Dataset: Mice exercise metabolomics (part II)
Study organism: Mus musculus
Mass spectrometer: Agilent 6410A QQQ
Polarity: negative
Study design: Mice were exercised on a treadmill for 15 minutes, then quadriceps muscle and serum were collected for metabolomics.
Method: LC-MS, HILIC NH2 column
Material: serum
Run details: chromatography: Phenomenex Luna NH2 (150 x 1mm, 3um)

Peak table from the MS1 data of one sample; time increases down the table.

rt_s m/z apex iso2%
1683 143.115 1.5e3 -
1683 299.822 1.0e3 -
1683 280.988 9.6e2 -
1683 276.937 8.1e2 -
1683 192.076 7.8e2 -
1684 255.827 1.1e3 -
1684 259.927 9.3e2 -
1684 219.852 8.0e2 -
1685 338.898 7.8e2 -
1685 250.983 7.1e2 -
1686 396.868 1.3e3 -
1686 248.048 9.6e2 -
1687 694.958 1.0e3 -
1687 293.180 9.1e2 -
1687 176.898 9.0e2 -
1687 219.847 8.2e2 -
1688 162.842 6.9e2 -
1688 234.002 6.6e2 -
1689 227.205 1.4e3 -
1689 474.844 8.2e2 -
1689 274.052 8.0e2 -
1689 313.911 7.1e2 -
1690 257.822 1.0e3 -
1690 276.933 8.9e2 -
1690 380.978 8.3e2 -
1691 197.812 1.7e3 -
1691 174.959 1.3e3 -
1691 174.062 8.3e2 -
1691 394.979 7.1e2 -
1691 968.001 6.6e2 -
1692 330.922 2.0e3 -
1692 297.827 9.4e2 -
1692 275.110 7.2e2 -
1692 470.258 7.1e2 -
1693 292.898 1.9e3 -
1693 230.989 8.6e2 -
1693 494.967 7.5e2 -
1694 350.864 8.8e2 -
1694 329.927 6.8e2 -
1694 433.302 6.8e2 -
